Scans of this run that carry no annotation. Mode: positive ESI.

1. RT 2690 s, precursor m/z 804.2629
BEGIN PEAKS
| 786.6097 | 513 |;
| 785.6466 | 214 |;
| 745.5553 | 372 |;
| 741.1776 | 527 |;
| 663.5006 | 383 |;
| 619.6615 | 870 |;
| 609.6194 | 262 |;
| 605.6897 | 321 |;
| 519.1338 | 222 |;
| 503.1222 | 843 |;
| 445.2342 | 352 |;
| 429.0857 | 436 |;
| 371.1566 | 428 |;
| 355.1172 | 404 |;
| 341.0528 | 142 |;
| 280.9888 | 329 |;
| 184.8916 | 122 |;
| 184.0185 | 999 |
END PEAKS

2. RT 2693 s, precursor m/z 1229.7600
BEGIN PEAKS
| 1221.5330 | 212 |;
| 1212.0010 | 543 |;
| 1186.2302 | 128 |;
| 1172.5012 | 175 |;
| 1169.6447 | 122 |;
| 1117.9475 | 121 |;
| 1115.8729 | 178 |;
| 1109.9017 | 138 |;
| 1088.4692 | 130 |;
| 982.0602 | 113 |;
| 940.2184 | 148 |;
| 938.7042 | 999 |;
| 909.7960 | 199 |;
| 896.7074 | 110 |;
| 623.3534 | 130 |;
| 589.5793 | 133 |;
| 540.5024 | 177 |;
| 527.4889 | 115 |
END PEAKS

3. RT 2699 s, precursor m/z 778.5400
BEGIN PEAKS
| 760.5186 | 451 |;
| 742.9685 | 66 |;
| 719.5751 | 55 |;
| 715.7919 | 25 |;
| 637.6245 | 32 |;
| 593.5013 | 31 |;
| 583.5486 | 24 |;
| 538.2832 | 38 |;
| 505.1268 | 22 |;
| 492.3498 | 37 |;
| 418.2673 | 497 |;
| 361.2645 | 288 |;
| 184.0041 | 999 |
END PEAKS

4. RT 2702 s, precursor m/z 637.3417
BEGIN PEAKS
| 581.2890 | 66 |;
| 432.1301 | 50 |;
| 431.1949 | 999 |;
| 417.1555 | 36 |;
| 385.1975 | 45 |;
| 375.1102 | 392 |;
| 367.2298 | 129 |;
| 353.1978 | 62 |;
| 337.1872 | 42 |;
| 319.0010 | 24 |;
| 311.1189 | 42 |;
| 281.1166 | 28 |
END PEAKS

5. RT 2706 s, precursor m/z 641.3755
BEGIN PEAKS
| 624.4998 | 347 |;
| 623.4846 | 412 |;
| 622.6891 | 125 |;
| 598.4856 | 84 |;
| 596.6202 | 129 |;
| 595.5288 | 137 |;
| 583.4636 | 160 |;
| 581.3156 | 87 |;
| 578.4937 | 128 |;
| 560.5433 | 131 |;
| 517.5615 | 217 |;
| 500.4547 | 119 |;
| 495.4269 | 78 |;
| 434.1577 | 106 |;
| 355.2835 | 84 |;
| 339.1507 | 101 |;
| 311.3358 | 83 |;
| 194.9821 | 999 |
END PEAKS

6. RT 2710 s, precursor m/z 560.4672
BEGIN PEAKS
| 549.1288 | 64 |;
| 543.4245 | 167 |;
| 542.5197 | 363 |;
| 525.3278 | 62 |;
| 515.5214 | 228 |;
| 500.5481 | 81 |;
| 497.2971 | 196 |;
| 479.3277 | 114 |;
| 461.3592 | 999 |;
| 456.8363 | 45 |;
| 443.0545 | 50 |;
| 429.1788 | 127 |;
| 403.4835 | 51 |;
| 349.4317 | 54 |;
| 251.2403 | 43 |;
| 195.0783 | 50 |;
| 183.1953 | 46 |;
| 177.1450 | 50 |
END PEAKS

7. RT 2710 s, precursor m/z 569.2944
BEGIN PEAKS
| 513.2318 | 119 |;
| 457.1699 | 999 |;
| 401.1071 | 204 |
END PEAKS

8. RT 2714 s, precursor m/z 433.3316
BEGIN PEAKS
| 416.3336 | 41 |;
| 415.3097 | 133 |;
| 388.2401 | 48 |;
| 322.8671 | 433 |;
| 321.9684 | 59 |;
| 320.8800 | 507 |;
| 318.8904 | 70 |;
| 307.1166 | 254 |;
| 293.0882 | 251 |;
| 289.0286 | 955 |;
| 275.0385 | 999 |;
| 268.9702 | 43 |;
| 210.9499 | 52 |;
| 208.8777 | 66 |;
| 148.9042 | 182 |;
| 141.0276 | 659 |;
| 127.0255 | 577 |;
| 85.0736 | 312 |
END PEAKS

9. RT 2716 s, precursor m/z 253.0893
BEGIN PEAKS
| 236.0722 | 64 |;
| 235.1169 | 999 |;
| 225.2192 | 60 |;
| 217.0836 | 311 |;
| 210.9899 | 956 |;
| 207.2630 | 141 |;
| 197.1456 | 125 |;
| 194.9683 | 795 |;
| 193.0074 | 227 |;
| 179.0985 | 69 |;
| 175.0409 | 113 |;
| 168.9744 | 122 |;
| 165.1307 | 48 |;
| 153.1327 | 51 |;
| 151.0629 | 56 |;
| 137.1809 | 73 |;
| 135.1388 | 70 |;
| 95.0769 | 47 |
END PEAKS

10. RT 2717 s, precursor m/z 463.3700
BEGIN PEAKS
| 446.1165 | 999 |;
| 445.3102 | 541 |;
| 351.1190 | 368 |;
| 333.0161 | 141 |;
| 323.1804 | 145 |;
| 322.1364 | 145 |;
| 309.2178 | 216 |;
| 308.1353 | 241 |;
| 305.1281 | 403 |;
| 304.2161 | 288 |;
| 291.1182 | 360 |;
| 290.1234 | 317 |;
| 289.2127 | 239 |;
| 156.0865 | 191 |;
| 155.1137 | 260 |;
| 142.0395 | 273 |;
| 140.9929 | 376 |;
| 99.1341 | 199 |
END PEAKS

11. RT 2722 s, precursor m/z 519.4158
BEGIN PEAKS
| 502.7921 | 532 |;
| 501.5050 | 999 |;
| 500.6061 | 333 |;
| 474.3349 | 173 |;
| 463.3975 | 82 |;
| 461.4776 | 53 |;
| 456.3994 | 112 |;
| 445.3720 | 112 |;
| 435.1475 | 56 |;
| 429.2017 | 101 |;
| 420.9858 | 52 |;
| 387.3173 | 49 |;
| 361.1459 | 55 |;
| 313.1698 | 62 |;
| 299.2291 | 51 |;
| 262.2807 | 51 |;
| 253.1802 | 58 |;
| 123.0898 | 59 |
END PEAKS

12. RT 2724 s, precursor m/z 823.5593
BEGIN PEAKS
| 823.5472 | 36 |;
| 805.5515 | 47 |;
| 761.5161 | 34 |;
| 646.4630 | 85 |;
| 602.5240 | 47 |;
| 385.2732 | 125 |;
| 341.3045 | 139 |;
| 311.2371 | 110 |;
| 305.9809 | 999 |;
| 223.0484 | 36 |;
| 223.0167 | 38 |;
| 222.0139 | 426 |;
| 213.1643 | 39 |;
| 206.0555 | 64 |;
| 185.0773 | 88 |;
| 184.0733 | 959 |;
| 120.9663 | 83 |;
| 104.1071 | 186 |
END PEAKS

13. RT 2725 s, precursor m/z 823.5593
BEGIN PEAKS
| 806.5145 | 186 |;
| 805.5616 | 999 |;
| 804.9546 | 72 |;
| 787.5369 | 202 |;
| 778.4121 | 90 |;
| 764.6348 | 80 |;
| 763.6691 | 79 |;
| 742.5477 | 72 |;
| 722.5808 | 122 |;
| 638.5979 | 276 |;
| 628.7004 | 117 |;
| 624.5015 | 111 |;
| 479.3627 | 101 |;
| 385.2896 | 356 |;
| 341.3000 | 146 |;
| 305.9113 | 497 |;
| 221.9534 | 129 |;
| 184.0695 | 130 |
END PEAKS

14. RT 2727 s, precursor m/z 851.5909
BEGIN PEAKS
| 819.4774 | 241 |;
| 793.4866 | 59 |;
| 752.3400 | 44 |;
| 523.2703 | 61 |;
| 522.2583 | 46 |;
| 519.9043 | 43 |;
| 373.2114 | 70 |;
| 330.8484 | 36 |;
| 284.0286 | 57 |;
| 279.2677 | 120 |;
| 250.1165 | 43 |;
| 243.9959 | 365 |;
| 226.8911 | 38 |;
| 185.0772 | 46 |;
| 184.0734 | 252 |;
| 149.0145 | 42 |;
| 102.0552 | 999 |
END PEAKS

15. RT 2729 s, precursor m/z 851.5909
BEGIN PEAKS
| 851.5933 | 511 |;
| 833.6295 | 31 |;
| 806.4974 | 286 |;
| 792.6873 | 26 |;
| 666.6560 | 28 |;
| 608.3309 | 22 |;
| 607.5500 | 999 |;
| 566.2938 | 268 |;
| 496.4021 | 51 |;
| 385.2676 | 186 |;
| 324.2751 | 283 |;
| 311.2354 | 27 |
END PEAKS

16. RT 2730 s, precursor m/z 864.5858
BEGIN PEAKS
| 846.8148 | 303 |;
| 846.0397 | 108 |;
| 832.5548 | 428 |;
| 806.6268 | 185 |;
| 805.6982 | 115 |;
| 804.7472 | 116 |;
| 801.9141 | 124 |;
| 801.2251 | 227 |;
| 788.7246 | 101 |;
| 777.5466 | 210 |;
| 763.5503 | 208 |;
| 724.5709 | 288 |;
| 723.6019 | 107 |;
| 679.6097 | 999 |;
| 665.5739 | 140 |;
| 607.6088 | 496 |;
| 601.5959 | 179 |;
| 258.0552 | 330 |
END PEAKS

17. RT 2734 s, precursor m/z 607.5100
BEGIN PEAKS
| 590.5847 | 579 |;
| 589.5487 | 443 |;
| 571.5226 | 59 |;
| 562.5667 | 60 |;
| 551.4199 | 72 |;
| 549.5748 | 65 |;
| 547.4523 | 53 |;
| 533.5792 | 54 |;
| 515.6871 | 135 |;
| 413.3416 | 76 |;
| 309.2818 | 78 |;
| 281.2624 | 56 |;
| 279.3196 | 999 |;
| 267.2947 | 129 |;
| 265.3145 | 47 |;
| 261.3237 | 47 |;
| 225.0974 | 52 |;
| 184.1128 | 120 |
END PEAKS

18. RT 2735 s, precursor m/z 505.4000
BEGIN PEAKS
| 488.3432 | 186 |;
| 487.4601 | 472 |;
| 486.3845 | 67 |;
| 461.4157 | 56 |;
| 460.4436 | 999 |;
| 459.5249 | 74 |;
| 447.2866 | 208 |;
| 445.3709 | 125 |;
| 431.7742 | 67 |;
| 417.0926 | 180 |;
| 401.4306 | 65 |;
| 386.4146 | 70 |;
| 385.3831 | 72 |;
| 361.3403 | 71 |;
| 309.2093 | 71 |;
| 283.1391 | 209 |;
| 281.1200 | 59 |;
| 111.1335 | 79 |
END PEAKS

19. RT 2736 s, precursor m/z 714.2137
BEGIN PEAKS
| 669.3145 | 247 |;
| 578.5388 | 465 |;
| 577.5230 | 999 |;
| 475.2885 | 150 |;
| 449.3214 | 283 |;
| 419.2454 | 204 |;
| 401.2302 | 167 |;
| 394.1787 | 159 |;
| 393.1834 | 763 |;
| 375.1852 | 736 |;
| 371.0608 | 289 |;
| 355.0505 | 213 |;
| 303.1735 | 352 |;
| 285.2057 | 151 |;
| 265.1748 | 418 |;
| 247.1207 | 168 |;
| 210.9434 | 346 |;
| 154.9101 | 371 |
END PEAKS

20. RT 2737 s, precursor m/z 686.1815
BEGIN PEAKS
| 361.0256 | 254 |;
| 360.0280 | 123 |;
| 359.0285 | 466 |;
| 357.0668 | 107 |;
| 355.0699 | 979 |;
| 343.0156 | 153 |;
| 342.0200 | 75 |;
| 341.0172 | 271 |;
| 299.0619 | 594 |;
| 287.0052 | 92 |;
| 285.0099 | 999 |;
| 281.0515 | 500 |;
| 266.9982 | 162 |;
| 225.0434 | 454 |;
| 223.0639 | 390 |;
| 221.0851 | 136 |;
| 184.0731 | 114 |;
| 149.0450 | 333 |
END PEAKS

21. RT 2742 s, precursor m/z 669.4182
BEGIN PEAKS
| 660.6714 | 208 |;
| 651.1382 | 765 |;
| 624.3806 | 869 |;
| 623.6198 | 283 |;
| 613.4514 | 776 |;
| 611.4858 | 523 |;
| 606.5488 | 373 |;
| 605.6154 | 453 |;
| 571.6102 | 570 |;
| 564.2025 | 999 |;
| 563.2068 | 280 |;
| 545.5578 | 213 |;
| 544.6335 | 262 |;
| 543.5487 | 227 |;
| 504.0999 | 481 |;
| 484.4133 | 313 |;
| 432.2491 | 350 |;
| 369.2685 | 249 |
END PEAKS

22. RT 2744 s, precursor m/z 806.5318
BEGIN PEAKS
| 788.6077 | 642 |;
| 743.3658 | 77 |;
| 719.5812 | 93 |;
| 705.5382 | 238 |;
| 694.5978 | 65 |;
| 687.4949 | 142 |;
| 665.6940 | 73 |;
| 625.6381 | 115 |;
| 621.4949 | 250 |;
| 607.5308 | 999 |;
| 589.5479 | 439 |;
| 566.4891 | 82 |;
| 533.5598 | 160 |;
| 515.5552 | 80 |;
| 386.3214 | 76 |;
| 341.4058 | 146 |;
| 194.9961 | 135 |;
| 183.9934 | 335 |
END PEAKS

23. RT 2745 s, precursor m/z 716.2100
BEGIN PEAKS
| 698.5686 | 301 |;
| 697.4664 | 195 |;
| 653.3502 | 105 |;
| 579.6113 | 332 |;
| 575.5613 | 135 |;
| 395.0870 | 101 |;
| 394.1432 | 83 |;
| 376.4056 | 86 |;
| 375.2608 | 85 |;
| 373.1218 | 389 |;
| 372.0229 | 113 |;
| 371.0668 | 206 |;
| 357.1136 | 188 |;
| 356.0365 | 85 |;
| 355.0161 | 166 |;
| 353.2880 | 144 |;
| 183.9407 | 999 |;
| 155.0305 | 85 |
END PEAKS

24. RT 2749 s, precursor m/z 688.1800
BEGIN PEAKS
| 361.0274 | 193 |;
| 360.0283 | 87 |;
| 357.0681 | 999 |;
| 356.0709 | 474 |;
| 355.0697 | 777 |;
| 301.0588 | 169 |;
| 299.0618 | 332 |;
| 287.0072 | 217 |;
| 286.0107 | 145 |;
| 285.0099 | 244 |;
| 283.0480 | 114 |;
| 282.0490 | 102 |;
| 281.0512 | 207 |;
| 225.0469 | 122 |;
| 223.0639 | 285 |;
| 184.0730 | 208 |;
| 155.0106 | 217 |;
| 149.0452 | 122 |
END PEAKS

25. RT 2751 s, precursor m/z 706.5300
BEGIN PEAKS
| 688.6849 | 27 |;
| 186.0116 | 135 |;
| 185.0198 | 248 |;
| 184.0405 | 999 |
END PEAKS

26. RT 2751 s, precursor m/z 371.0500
BEGIN PEAKS
| 371.0550 | 64 |;
| 353.0439 | 49 |;
| 329.0078 | 107 |;
| 310.9972 | 102 |;
| 268.9500 | 84 |;
| 195.0361 | 999 |;
| 192.8977 | 22 |;
| 159.0150 | 30 |;
| 118.9838 | 21 |;
| 116.9682 | 154 |
END PEAKS

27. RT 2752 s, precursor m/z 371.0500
BEGIN PEAKS
| 355.0589 | 468 |;
| 353.1538 | 273 |;
| 352.2206 | 30 |;
| 329.7345 | 26 |;
| 328.9615 | 999 |;
| 326.0887 | 36 |;
| 325.2416 | 49 |;
| 313.0986 | 30 |;
| 310.9498 | 122 |;
| 294.9332 | 78 |;
| 259.1165 | 400 |;
| 252.8586 | 28 |;
| 241.0503 | 135 |;
| 237.0414 | 25 |;
| 194.9925 | 232 |;
| 146.9625 | 104 |;
| 129.0049 | 130 |;
| 111.0425 | 23 |
END PEAKS

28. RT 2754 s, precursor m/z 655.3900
BEGIN PEAKS
| 638.4581 | 366 |;
| 637.5110 | 718 |;
| 621.4230 | 128 |;
| 610.4982 | 393 |;
| 599.2915 | 999 |;
| 598.5630 | 173 |;
| 597.5983 | 197 |;
| 595.5671 | 192 |;
| 592.5256 | 498 |;
| 579.5794 | 154 |;
| 550.7036 | 150 |;
| 483.4994 | 127 |;
| 449.1193 | 166 |;
| 371.2445 | 196 |;
| 341.3578 | 171 |;
| 267.2449 | 154 |;
| 215.2127 | 152 |;
| 195.0338 | 569 |
END PEAKS

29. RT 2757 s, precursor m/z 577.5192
BEGIN PEAKS
| 577.5134 | 999 |;
| 560.5184 | 19 |;
| 559.4926 | 66 |;
| 521.4736 | 21 |;
| 503.5560 | 84 |;
| 423.2159 | 24 |;
| 321.2697 | 112 |;
| 265.2187 | 419 |;
| 247.1909 | 116 |;
| 239.1392 | 197 |;
| 221.1919 | 29 |;
| 165.1833 | 19 |;
| 151.0689 | 24 |;
| 149.0814 | 28 |;
| 137.0621 | 29 |;
| 135.0428 | 23 |;
| 123.1314 | 20 |;
| 121.1176 | 18 |
END PEAKS

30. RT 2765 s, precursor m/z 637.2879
BEGIN PEAKS
| 619.5172 | 52 |;
| 618.5663 | 32 |;
| 591.6060 | 46 |;
| 581.2326 | 443 |;
| 579.4977 | 30 |;
| 525.1301 | 91 |;
| 469.2154 | 31 |;
| 450.1628 | 147 |;
| 449.1180 | 999 |;
| 393.0383 | 107 |;
| 369.1252 | 165 |;
| 337.0291 | 30 |;
| 313.0863 | 61 |;
| 311.1764 | 50 |;
| 256.9864 | 52 |;
| 196.9670 | 33 |
END PEAKS

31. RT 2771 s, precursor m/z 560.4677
BEGIN PEAKS
| 551.7894 | 45 |;
| 543.4606 | 171 |;
| 542.5403 | 292 |;
| 525.4601 | 48 |;
| 515.4567 | 87 |;
| 502.4776 | 72 |;
| 500.3639 | 45 |;
| 497.3865 | 151 |;
| 486.4403 | 46 |;
| 484.3825 | 42 |;
| 481.1997 | 44 |;
| 479.3717 | 102 |;
| 473.1197 | 34 |;
| 462.4933 | 46 |;
| 461.3799 | 999 |;
| 442.4598 | 36 |;
| 321.2490 | 34 |;
| 195.1498 | 37 |
END PEAKS

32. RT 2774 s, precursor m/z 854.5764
BEGIN PEAKS
| 769.4832 | 35 |;
| 767.4485 | 29 |;
| 753.4850 | 34 |;
| 655.5047 | 81 |;
| 487.2209 | 84 |;
| 305.9792 | 21 |;
| 222.0140 | 999 |;
| 208.0001 | 20 |;
| 184.0735 | 544 |;
| 124.0369 | 76 |;
| 120.9663 | 222 |;
| 95.0860 | 32 |
END PEAKS

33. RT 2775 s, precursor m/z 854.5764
BEGIN PEAKS
| 837.6122 | 65 |;
| 836.6552 | 249 |;
| 822.6626 | 59 |;
| 791.6246 | 66 |;
| 769.6562 | 132 |;
| 767.5133 | 124 |;
| 753.5583 | 999 |;
| 669.5427 | 420 |;
| 655.6043 | 181 |;
| 633.5963 | 177 |;
| 610.5653 | 203 |;
| 609.4189 | 76 |;
| 588.4065 | 161 |;
| 551.6488 | 53 |;
| 494.3889 | 41 |;
| 487.3759 | 67 |;
| 221.9529 | 584 |;
| 184.0856 | 58 |
END PEAKS

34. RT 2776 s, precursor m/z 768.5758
BEGIN PEAKS
| 551.5039 | 999 |;
| 313.2743 | 151 |;
| 239.2373 | 99 |;
| 198.9745 | 123 |;
| 184.0735 | 36 |;
| 123.1170 | 28 |;
| 109.1014 | 43 |;
| 97.1015 | 22 |;
| 95.0858 | 49 |
END PEAKS

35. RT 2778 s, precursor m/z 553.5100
BEGIN PEAKS
| 313.1889 | 46 |;
| 241.1892 | 140 |;
| 240.1860 | 999 |;
| 239.1878 | 981 |;
| 222.1639 | 89 |;
| 221.1855 | 111 |;
| 166.1302 | 36 |;
| 165.1181 | 42 |;
| 151.0919 | 79 |;
| 139.1241 | 33 |;
| 138.0666 | 54 |;
| 137.0379 | 101 |;
| 125.0409 | 54 |;
| 124.0251 | 61 |;
| 123.0661 | 120 |
END PEAKS

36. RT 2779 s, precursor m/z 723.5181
BEGIN PEAKS
| 540.4758 | 355 |;
| 501.2311 | 53 |;
| 271.8919 | 53 |;
| 206.1459 | 43 |;
| 197.1147 | 37 |;
| 186.0777 | 103 |;
| 185.0768 | 298 |;
| 184.0733 | 999 |;
| 179.0189 | 40 |;
| 164.8590 | 37 |;
| 148.1623 | 49 |;
| 146.9818 | 102 |;
| 95.0854 | 52 |
END PEAKS

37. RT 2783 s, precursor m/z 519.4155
BEGIN PEAKS
| 503.3293 | 362 |;
| 502.4428 | 463 |;
| 501.4744 | 999 |;
| 500.7527 | 350 |;
| 477.4969 | 98 |;
| 474.2538 | 751 |;
| 461.3703 | 166 |;
| 460.3086 | 111 |;
| 459.4333 | 90 |;
| 456.3693 | 139 |;
| 440.3352 | 105 |;
| 438.2446 | 112 |;
| 419.2946 | 90 |;
| 416.1322 | 113 |;
| 393.3341 | 129 |;
| 392.1896 | 90 |;
| 347.2348 | 107 |;
| 281.0680 | 99 |
END PEAKS

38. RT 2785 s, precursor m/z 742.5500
BEGIN PEAKS
| 725.5839 | 103 |;
| 724.5594 | 233 |;
| 698.6400 | 43 |;
| 697.4421 | 999 |;
| 696.5500 | 101 |;
| 684.3473 | 38 |;
| 683.4579 | 296 |;
| 679.5219 | 65 |;
| 663.5325 | 33 |;
| 661.3495 | 32 |;
| 649.5784 | 175 |;
| 648.6718 | 49 |;
| 643.5421 | 38 |;
| 601.5541 | 452 |;
| 599.6373 | 53 |;
| 559.6157 | 40 |;
| 379.2381 | 36 |;
| 183.9982 | 470 |
END PEAKS

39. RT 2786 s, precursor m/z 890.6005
BEGIN PEAKS
| 873.5952 | 311 |;
| 872.4844 | 824 |;
| 858.5215 | 223 |;
| 832.7078 | 405 |;
| 831.5747 | 126 |;
| 830.4684 | 140 |;
| 827.6532 | 195 |;
| 789.5848 | 495 |;
| 755.8555 | 134 |;
| 750.6141 | 145 |;
| 705.6202 | 736 |;
| 663.6300 | 143 |;
| 633.6498 | 999 |;
| 629.6826 | 128 |;
| 627.5896 | 487 |;
| 606.3312 | 155 |;
| 585.3933 | 142 |;
| 257.9805 | 867 |
END PEAKS

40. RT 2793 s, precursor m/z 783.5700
BEGIN PEAKS
| 584.5031 | 52 |;
| 537.0831 | 20 |;
| 510.4773 | 27 |;
| 434.9840 | 20 |;
| 265.9733 | 23 |;
| 214.9495 | 31 |;
| 195.0028 | 158 |;
| 185.0768 | 137 |;
| 184.0732 | 999 |;
| 104.1070 | 21 |;
| 102.0553 | 96 |
END PEAKS

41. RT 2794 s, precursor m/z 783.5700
BEGIN PEAKS
| 766.4761 | 74 |;
| 765.4977 | 557 |;
| 724.5715 | 125 |;
| 709.4833 | 121 |;
| 682.5698 | 240 |;
| 671.7930 | 83 |;
| 642.8729 | 136 |;
| 611.6455 | 462 |;
| 602.6593 | 91 |;
| 599.6974 | 143 |;
| 589.6669 | 109 |;
| 584.4802 | 999 |;
| 566.6488 | 102 |;
| 510.6241 | 108 |;
| 215.0070 | 74 |;
| 194.9807 | 159 |;
| 184.9958 | 144 |;
| 184.0588 | 500 |
END PEAKS

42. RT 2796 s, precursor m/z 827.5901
BEGIN PEAKS
| 809.6049 | 39 |;
| 782.4795 | 299 |;
| 768.5216 | 49 |;
| 767.4729 | 40 |;
| 764.6359 | 21 |;
| 583.5314 | 999 |;
| 542.3019 | 293 |;
| 496.3383 | 66 |;
| 441.2369 | 36 |;
| 361.2612 | 145 |;
| 324.2720 | 287 |;
| 269.1749 | 23 |
END PEAKS

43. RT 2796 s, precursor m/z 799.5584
BEGIN PEAKS
| 676.5400 | 29 |;
| 609.3591 | 29 |;
| 552.5061 | 88 |;
| 549.0750 | 29 |;
| 392.8538 | 35 |;
| 363.1796 | 195 |;
| 310.2749 | 32 |;
| 309.2144 | 32 |;
| 307.1170 | 55 |;
| 234.1606 | 103 |;
| 225.0897 | 31 |;
| 219.1742 | 231 |;
| 193.0376 | 529 |;
| 185.0771 | 72 |;
| 184.0734 | 999 |;
| 101.9391 | 30 |;
| 95.0857 | 37 |;
| 93.0799 | 31 |
END PEAKS

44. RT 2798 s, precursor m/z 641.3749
BEGIN PEAKS
| 624.4900 | 220 |;
| 623.4824 | 261 |;
| 622.6690 | 99 |;
| 615.5253 | 47 |;
| 606.5323 | 90 |;
| 596.5771 | 111 |;
| 595.5052 | 62 |;
| 585.5309 | 87 |;
| 583.4764 | 70 |;
| 578.4898 | 149 |;
| 577.4894 | 63 |;
| 566.4712 | 54 |;
| 560.5419 | 74 |;
| 478.3408 | 56 |;
| 456.4062 | 49 |;
| 355.2362 | 57 |;
| 194.9691 | 999 |;
| 184.1509 | 48 |
END PEAKS

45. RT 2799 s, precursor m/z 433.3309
BEGIN PEAKS
| 416.4081 | 67 |;
| 415.4093 | 229 |;
| 388.2749 | 73 |;
| 370.3046 | 67 |;
| 322.9767 | 347 |;
| 320.9469 | 444 |;
| 318.9950 | 49 |;
| 307.2027 | 283 |;
| 293.1428 | 304 |;
| 289.1608 | 826 |;
| 275.1588 | 999 |;
| 210.9772 | 45 |;
| 208.9942 | 39 |;
| 148.9953 | 240 |;
| 141.0868 | 781 |;
| 127.0239 | 741 |;
| 99.0715 | 185 |;
| 85.1084 | 344 |
END PEAKS

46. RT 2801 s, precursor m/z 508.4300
BEGIN PEAKS
| 490.4052 | 39 |;
| 464.1721 | 22 |;
| 463.3415 | 999 |;
| 462.4387 | 151 |;
| 445.2704 | 179 |;
| 307.1851 | 78 |
END PEAKS

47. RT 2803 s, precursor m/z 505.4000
BEGIN PEAKS
| 489.0130 | 173 |;
| 488.3532 | 192 |;
| 487.4158 | 999 |;
| 486.3022 | 56 |;
| 470.4610 | 80 |;
| 469.4398 | 202 |;
| 463.2390 | 62 |;
| 460.2886 | 874 |;
| 459.2959 | 145 |;
| 447.3666 | 195 |;
| 446.3201 | 81 |;
| 445.3868 | 108 |;
| 442.2710 | 228 |;
| 417.0552 | 142 |;
| 395.3697 | 53 |;
| 283.0357 | 122 |;
| 282.0948 | 54 |;
| 281.0284 | 124 |
END PEAKS

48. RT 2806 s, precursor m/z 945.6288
BEGIN PEAKS
| 927.6920 | 55 |;
| 799.5297 | 172 |;
| 787.6471 | 57 |;
| 783.6627 | 67 |;
| 770.5092 | 43 |;
| 743.5297 | 58 |;
| 725.6167 | 101 |;
| 624.4264 | 999 |;
| 580.4455 | 60 |;
| 579.3010 | 72 |;
| 564.4058 | 138 |;
| 552.4060 | 35 |;
| 524.2791 | 37 |;
| 468.1152 | 41 |;
| 362.1153 | 213 |;
| 279.1268 | 220 |;
| 261.0541 | 98 |;
| 219.0482 | 246 |
END PEAKS

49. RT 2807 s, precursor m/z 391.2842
BEGIN PEAKS
| 373.2939 | 94 |;
| 346.1212 | 23 |;
| 328.1449 | 22 |;
| 279.0849 | 999 |;
| 260.9534 | 220 |;
| 166.9242 | 197 |;
| 148.9485 | 942 |;
| 113.0630 | 329 |;
| 71.0973 | 133 |
END PEAKS

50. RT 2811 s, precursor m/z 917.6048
BEGIN PEAKS
| 900.6538 | 146 |;
| 899.7327 | 214 |;
| 899.0925 | 95 |;
| 852.5719 | 94 |;
| 819.8044 | 83 |;
| 799.6031 | 716 |;
| 743.5264 | 75 |;
| 742.4181 | 78 |;
| 686.5110 | 141 |;
| 630.4446 | 80 |;
| 629.7314 | 108 |;
| 564.4413 | 228 |;
| 551.6792 | 201 |;
| 471.3762 | 111 |;
| 470.3873 | 125 |;
| 362.3052 | 125 |;
| 219.1822 | 92 |;
| 194.9903 | 999 |
END PEAKS

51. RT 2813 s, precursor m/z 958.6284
BEGIN PEAKS
| 941.2355 | 92 |;
| 940.6215 | 301 |;
| 923.5809 | 42 |;
| 922.6342 | 52 |;
| 913.8031 | 44 |;
| 898.6682 | 167 |;
| 895.5015 | 55 |;
| 838.0026 | 60 |;
| 811.7301 | 97 |;
| 698.5658 | 103 |;
| 688.3019 | 77 |;
| 674.5573 | 47 |;
| 654.5712 | 113 |;
| 653.6183 | 999 |;
| 652.7061 | 326 |;
| 514.4502 | 63 |;
| 425.2404 | 86 |;
| 286.9156 | 56 |
END PEAKS

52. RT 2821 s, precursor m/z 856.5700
BEGIN PEAKS
| 838.6255 | 83 |;
| 769.5894 | 68 |;
| 671.5131 | 284 |;
| 639.5961 | 23 |;
| 569.4581 | 24 |;
| 551.5814 | 23 |;
| 185.9550 | 85 |;
| 184.9457 | 305 |;
| 183.9570 | 999 |
END PEAKS

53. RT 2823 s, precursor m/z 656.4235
BEGIN PEAKS
| 611.3652 | 156 |;
| 555.3030 | 658 |;
| 499.2404 | 999 |;
| 443.1775 | 47 |
END PEAKS

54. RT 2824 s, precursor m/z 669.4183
BEGIN PEAKS
| 651.4706 | 283 |;
| 650.5127 | 118 |;
| 624.4402 | 480 |;
| 623.6692 | 138 |;
| 623.0543 | 79 |;
| 613.3650 | 150 |;
| 611.4715 | 999 |;
| 606.5624 | 191 |;
| 605.7520 | 138 |;
| 587.4526 | 63 |;
| 564.2936 | 100 |;
| 522.1497 | 83 |;
| 499.4069 | 68 |;
| 484.4669 | 81 |;
| 475.4753 | 86 |;
| 468.3983 | 95 |;
| 432.1400 | 242 |;
| 431.0849 | 106 |
END PEAKS

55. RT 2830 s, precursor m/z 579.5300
BEGIN PEAKS
| 505.5421 | 213 |;
| 504.5503 | 86 |;
| 323.3233 | 139 |;
| 322.3011 | 289 |;
| 321.3417 | 143 |;
| 267.2302 | 389 |;
| 266.2436 | 999 |;
| 265.2478 | 780 |;
| 248.2314 | 214 |;
| 247.3115 | 190 |;
| 241.2066 | 192 |;
| 240.1926 | 405 |;
| 239.1908 | 432 |;
| 151.1537 | 121 |;
| 149.1662 | 103 |;
| 137.1788 | 76 |;
| 135.0490 | 89 |;
| 123.1476 | 80 |
END PEAKS

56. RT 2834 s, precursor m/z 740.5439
BEGIN PEAKS
| 723.5787 | 53 |;
| 722.5715 | 143 |;
| 696.3744 | 31 |;
| 695.4800 | 999 |;
| 694.4946 | 44 |;
| 682.6078 | 86 |;
| 681.6484 | 41 |;
| 677.4744 | 79 |;
| 659.5519 | 57 |;
| 649.5411 | 42 |;
| 648.3979 | 34 |;
| 647.4418 | 118 |;
| 639.4202 | 82 |;
| 604.6346 | 53 |;
| 599.5559 | 142 |;
| 571.4717 | 52 |;
| 404.4166 | 28 |;
| 377.2448 | 29 |
END PEAKS

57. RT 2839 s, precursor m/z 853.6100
BEGIN PEAKS
| 808.5425 | 193 |;
| 807.8313 | 37 |;
| 609.5234 | 999 |;
| 568.2919 | 130 |;
| 542.2475 | 129 |;
| 522.3382 | 45 |;
| 496.3579 | 38 |;
| 387.3404 | 61 |;
| 361.2666 | 60 |;
| 350.2188 | 105 |;
| 324.2754 | 99 |
END PEAKS

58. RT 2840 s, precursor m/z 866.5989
BEGIN PEAKS
| 848.6049 | 355 |;
| 834.6073 | 107 |;
| 830.4819 | 111 |;
| 821.6235 | 125 |;
| 808.5961 | 251 |;
| 803.5266 | 262 |;
| 785.8154 | 106 |;
| 767.7795 | 116 |;
| 765.6639 | 299 |;
| 731.4641 | 106 |;
| 681.7361 | 502 |;
| 622.6125 | 162 |;
| 609.6106 | 999 |;
| 608.3533 | 104 |;
| 600.3440 | 104 |;
| 593.6991 | 125 |;
| 577.6305 | 151 |;
| 257.9825 | 683 |
END PEAKS

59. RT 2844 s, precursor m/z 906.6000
BEGIN PEAKS
| 889.7019 | 340 |;
| 888.5812 | 726 |;
| 870.6460 | 127 |;
| 861.5759 | 306 |;
| 848.7494 | 630 |;
| 843.7944 | 174 |;
| 825.8406 | 393 |;
| 803.9095 | 112 |;
| 734.7042 | 130 |;
| 627.6923 | 118 |;
| 601.6505 | 299 |;
| 522.5375 | 150 |;
| 503.1105 | 133 |;
| 429.1443 | 999 |;
| 356.1827 | 168 |;
| 355.0875 | 389 |;
| 341.0555 | 381 |;
| 281.0638 | 249 |
END PEAKS

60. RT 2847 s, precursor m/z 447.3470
BEGIN PEAKS
| 431.0653 | 21 |;
| 429.4649 | 25 |;
| 307.1368 | 318 |;
| 289.0861 | 999 |;
| 148.9296 | 71 |;
| 141.0350 | 648 |;
| 99.0838 | 135 |
END PEAKS

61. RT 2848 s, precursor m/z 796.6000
BEGIN PEAKS
| 625.5929 | 227 |;
| 580.4069 | 45 |;
| 579.5742 | 999 |;
| 578.6288 | 321 |;
| 577.6367 | 162 |;
| 552.5941 | 34 |
END PEAKS

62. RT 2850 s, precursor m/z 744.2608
BEGIN PEAKS
| 726.5947 | 42 |;
| 685.5381 | 20 |;
| 684.4869 | 58 |;
| 681.1643 | 319 |;
| 667.0687 | 346 |;
| 651.1073 | 53 |;
| 519.1176 | 50 |;
| 445.0574 | 366 |;
| 429.6904 | 46 |;
| 429.0579 | 999 |;
| 371.0315 | 177 |;
| 355.0430 | 231 |;
| 340.9950 | 39 |;
| 297.0125 | 55 |;
| 280.9611 | 55 |;
| 223.0446 | 28 |;
| 183.9696 | 85 |
END PEAKS

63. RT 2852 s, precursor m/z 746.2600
BEGIN PEAKS
| 728.6376 | 28 |;
| 683.3085 | 140 |;
| 669.2177 | 103 |;
| 576.6624 | 22 |;
| 575.5822 | 999 |;
| 521.2006 | 22 |;
| 447.2282 | 80 |;
| 446.1318 | 29 |;
| 445.2170 | 41 |;
| 431.1176 | 202 |;
| 430.1501 | 90 |;
| 429.1113 | 88 |;
| 373.1868 | 34 |;
| 371.1473 | 37 |;
| 357.0592 | 50 |;
| 355.1836 | 32 |;
| 341.1400 | 20 |;
| 184.0256 | 91 |
END PEAKS

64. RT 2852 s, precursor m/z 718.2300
BEGIN PEAKS
| 605.3713 | 40 |;
| 577.4993 | 50 |;
| 484.2314 | 39 |;
| 463.9550 | 39 |;
| 393.1205 | 47 |;
| 355.0654 | 51 |;
| 237.0826 | 50 |;
| 185.0778 | 79 |;
| 184.0733 | 999 |;
| 174.0476 | 48 |;
| 118.1236 | 40 |;
| 113.0588 | 43 |;
| 105.8457 | 39 |;
| 90.9128 | 36 |
END PEAKS

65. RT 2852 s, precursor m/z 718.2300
BEGIN PEAKS
| 700.5436 | 315 |;
| 683.2432 | 871 |;
| 669.2831 | 999 |;
| 668.4452 | 240 |;
| 653.0820 | 201 |;
| 620.6887 | 198 |;
| 447.1706 | 545 |;
| 446.2537 | 145 |;
| 445.2057 | 194 |;
| 431.1440 | 770 |;
| 430.1779 | 292 |;
| 429.2153 | 357 |;
| 373.2356 | 221 |;
| 371.2214 | 130 |;
| 357.1702 | 142 |;
| 356.0899 | 98 |;
| 355.1940 | 148 |;
| 184.0610 | 465 |
END PEAKS

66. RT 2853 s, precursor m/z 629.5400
BEGIN PEAKS
| 396.4099 | 24 |;
| 344.3090 | 28 |;
| 343.2805 | 487 |;
| 342.2802 | 999 |;
| 341.2980 | 597 |;
| 270.1827 | 53 |;
| 269.2609 | 53 |;
| 204.1554 | 24 |;
| 203.0929 | 27 |
END PEAKS

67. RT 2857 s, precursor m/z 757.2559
BEGIN PEAKS
| 739.6321 | 378 |;
| 738.9613 | 341 |;
| 712.5841 | 68 |;
| 699.6062 | 63 |;
| 698.5499 | 450 |;
| 697.5945 | 506 |;
| 696.4921 | 63 |;
| 659.6006 | 114 |;
| 658.6569 | 66 |;
| 616.6299 | 86 |;
| 615.5221 | 64 |;
| 585.5806 | 132 |;
| 584.5706 | 85 |;
| 573.6160 | 131 |;
| 497.3315 | 58 |;
| 186.1310 | 93 |;
| 185.0665 | 160 |;
| 184.0753 | 999 |
END PEAKS

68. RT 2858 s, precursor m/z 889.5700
BEGIN PEAKS
| 871.6305 | 112 |;
| 871.0083 | 23 |;
| 831.5945 | 69 |;
| 829.4753 | 23 |;
| 813.5615 | 36 |;
| 717.6364 | 36 |;
| 704.5798 | 56 |;
| 630.3123 | 47 |;
| 629.5812 | 999 |;
| 628.5786 | 330 |;
| 627.5746 | 210 |;
| 610.6201 | 41 |;
| 343.3356 | 49 |;
| 342.3186 | 54 |;
| 341.3516 | 25 |;
| 269.2303 | 29 |
END PEAKS

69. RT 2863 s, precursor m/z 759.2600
BEGIN PEAKS
| 741.7041 | 94 |;
| 701.6403 | 27 |;
| 700.6295 | 50 |;
| 667.5320 | 25 |;
| 587.5828 | 25 |;
| 586.5419 | 26 |;
| 504.0899 | 154 |;
| 503.1904 | 91 |;
| 430.1693 | 56 |;
| 429.1385 | 70 |;
| 282.0682 | 36 |;
| 281.0925 | 105 |;
| 184.9901 | 63 |;
| 184.0078 | 999 |
END PEAKS

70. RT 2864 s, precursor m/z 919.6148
BEGIN PEAKS
| 901.6932 | 179 |;
| 861.6357 | 23 |;
| 799.5842 | 120 |;
| 798.7714 | 23 |;
| 787.5802 | 63 |;
| 783.4756 | 28 |;
| 743.2845 | 53 |;
| 677.6600 | 27 |;
| 659.6042 | 251 |;
| 658.9339 | 54 |;
| 651.5643 | 40 |;
| 624.4092 | 999 |;
| 579.4339 | 59 |;
| 568.4240 | 22 |;
| 564.4370 | 55 |;
| 552.3748 | 22 |;
| 362.1933 | 23 |;
| 219.1463 | 104 |
END PEAKS

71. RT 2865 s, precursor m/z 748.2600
BEGIN PEAKS
| 730.6147 | 215 |;
| 729.6753 | 268 |;
| 685.2823 | 481 |;
| 671.2120 | 453 |;
| 670.5532 | 172 |;
| 649.4855 | 275 |;
| 577.6154 | 200 |;
| 576.6351 | 280 |;
| 496.5007 | 212 |;
| 449.1896 | 139 |;
| 447.1759 | 273 |;
| 433.1330 | 494 |;
| 432.1859 | 270 |;
| 431.0697 | 581 |;
| 430.0812 | 168 |;
| 357.1387 | 199 |;
| 185.0286 | 149 |;
| 184.0384 | 999 |
END PEAKS

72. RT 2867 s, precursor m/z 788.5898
BEGIN PEAKS
| 771.4741 | 35 |;
| 770.6301 | 166 |;
| 752.6573 | 20 |;
| 743.5609 | 36 |;
| 732.5756 | 33 |;
| 730.5991 | 260 |;
| 728.6918 | 23 |;
| 725.4083 | 29 |;
| 647.5879 | 186 |;
| 634.6105 | 45 |;
| 617.5143 | 45 |;
| 616.5538 | 328 |;
| 615.6033 | 33 |;
| 608.6525 | 23 |;
| 604.3390 | 30 |;
| 603.5720 | 999 |;
| 575.5359 | 73 |;
| 184.0409 | 263 |
END PEAKS

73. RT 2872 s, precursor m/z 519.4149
BEGIN PEAKS
| 510.8216 | 71 |;
| 503.2735 | 303 |;
| 502.3567 | 145 |;
| 501.4671 | 999 |;
| 500.7777 | 262 |;
| 491.3716 | 50 |;
| 483.5133 | 54 |;
| 475.4741 | 108 |;
| 474.3532 | 659 |;
| 473.6817 | 254 |;
| 461.4000 | 102 |;
| 459.4765 | 75 |;
| 456.3925 | 110 |;
| 389.2934 | 67 |;
| 342.1915 | 50 |;
| 325.2490 | 54 |;
| 280.8862 | 133 |;
| 163.1017 | 50 |
END PEAKS

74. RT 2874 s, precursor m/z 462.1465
BEGIN PEAKS
| 430.0907 | 117 |;
| 360.0295 | 999 |;
| 359.0291 | 288 |;
| 342.0187 | 634 |;
| 341.0161 | 157 |;
| 325.9741 | 74 |;
| 324.9588 | 77 |;
| 281.8682 | 53 |;
| 224.0621 | 72 |;
| 161.2057 | 54 |;
| 149.0452 | 287 |
END PEAKS

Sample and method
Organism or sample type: Mus musculus
Instrument: LTQ Orbitrap Velos
Preparation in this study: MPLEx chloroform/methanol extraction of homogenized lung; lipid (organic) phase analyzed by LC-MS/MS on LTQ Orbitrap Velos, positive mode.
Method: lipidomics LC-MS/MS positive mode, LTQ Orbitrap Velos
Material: lung
Time: 4 days
Title: Mouse lung lipidome response to a wild type infectious clone of H7N9 Influenza virus and mutants
Tags: omics, lipidomics, H7N9
MassIVE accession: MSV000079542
